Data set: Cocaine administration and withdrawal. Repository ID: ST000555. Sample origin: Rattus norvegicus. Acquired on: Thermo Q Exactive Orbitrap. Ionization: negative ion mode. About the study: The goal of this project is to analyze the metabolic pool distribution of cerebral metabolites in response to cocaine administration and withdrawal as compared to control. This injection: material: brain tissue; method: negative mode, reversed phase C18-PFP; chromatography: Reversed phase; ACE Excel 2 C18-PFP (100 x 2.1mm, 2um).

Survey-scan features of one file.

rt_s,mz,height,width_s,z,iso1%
355,400.7,7.8e4,2,-,-
355,619.9,6.7e4,4,1,25
355,582.2,3.0e5,2,1,30
355,345.3,3.0e5,33,-,-
355,369.8,2.1e5,2,-,-
355,596.0,2.9e5,2,1,29
355,445.4,1.7e5,20,-,-
356,337.3,4.2e5,2,1,31
356,377.0,2.3e5,2,-,-
356,420.8,2.2e5,2,-,-
356,559.5,8.4e4,13,-,-
356,570.0,3.3e5,2,1,23
356,759.6,7.9e4,14,-,-
357,415.2,1.3e6,2,1,22
357,556.1,4.1e5,2,1,33
357,433.0,1.7e5,2,1,19
357,341.2,1.1e5,2,1,27
357,401.2,1.0e5,2,1,25
357,241.3,8.2e4,2,1,20
357,577.7,5.9e4,3,1,18
357,279.3,1.1e6,2,1,20
357,396.8,4.8e5,2,1,15
357,309.3,2.1e5,2,1,26
357,646.6,8.4e4,35,-,-
357,352.2,8.2e4,3,-,-
358,480.4,6.8e5,2,1,31
358,352.9,3.4e5,2,1,28
358,367.4,9.4e4,4,-,-
358,346.3,8.2e4,11,-,-
358,965.2,1.1e5,2,-,-
359,419.9,5.9e5,2,-,-
359,742.5,1.1e5,14,-,-
359,391.2,5.1e6,2,1,24
359,303.3,4.7e6,2,1,21
359,285.3,4.0e6,2,1,22
359,377.1,1.9e6,2,1,19
359,420.4,1.3e6,3,-,-
359,420.8,1.1e6,3,1,32
359,409.0,6.8e5,3,1,31
359,317.2,6.6e5,2,1,21
359,754.9,3.2e5,2,1,30
359,299.3,3.0e5,2,1,24
359,394.6,1.4e5,2,-,-
359,419.4,1.3e5,4,-,-
359,423.2,1.3e5,4,1,27
359,831.6,7.8e4,8,-,-
359,273.2,7.0e4,2,1,20
360,376.4,4.1e5,2,-,-
360,408.3,2.5e5,2,-,-
360,355.4,1.1e5,2,-,-
360,405.2,9.2e4,2,1,34
360,418.3,1.1e5,3,-,-
361,417.3,1.7e5,3,-,-
361,665.8,1.1e5,3,1,38
361,596.0,1.5e6,3,1,35
361,582.1,1.2e6,3,1,30
361,566.3,1.9e5,2,1,38
361,435.3,1.8e5,3,1,24
362,352.1,3.2e5,3,-,-
362,595.4,2.8e5,3,-,-
362,91.0,1.2e5,5,-,-
362,603.9,7.8e4,3,1,35
362,873.6,7.0e4,5,-,-
362,874.7,6.7e4,11,-,-
362,717.6,6.1e4,20,-,-
362,279.3,1.2e7,2,1,19
362,396.8,4.7e6,2,1,13
362,352.9,3.8e6,2,1,22
362,707.0,1.8e5,1,-,-
362,370.9,1.6e5,3,1,16
362,645.6,6.2e4,14,-,-
363,394.9,1.6e5,2,-,-
363,395.9,3.2e5,4,-,-
363,325.3,2.3e5,2,1,25
365,446.6,2.6e5,2,1,23
365,403.0,2.2e5,2,1,28
365,527.4,1.1e5,2,1,47
365,417.2,2.0e6,2,1,26
365,329.3,5.0e5,2,1,29
365,434.9,1.8e5,2,1,25
365,343.3,1.6e5,2,1,31
365,311.3,1.2e5,3,1,29
366,351.4,8.9e4,3,-,-
367,267.3,2.5e5,2,1,17
367,889.2,7.5e4,12,-,-
369,925.2,1.2e5,4,1,34
370,714.5,7.1e4,7,1,52
371,305.3,5.2e5,3,1,21
371,393.2,2.1e5,2,1,28
371,422.8,1.8e5,3,1,16
371,409.3,1.6e5,4,-,-
371,410.5,8.3e4,3,1,29
371,378.9,1.5e5,3,1,25
371,863.6,7.8e4,4,-,-
372,810.6,6.6e4,12,-,-
373,875.3,2.0e5,11,1,49
375,281.3,7.0e5,3,1,20
375,398.8,2.6e5,2,1,18
375,354.9,1.9e5,2,1,22
375,255.2,1.7e5,3,1,24
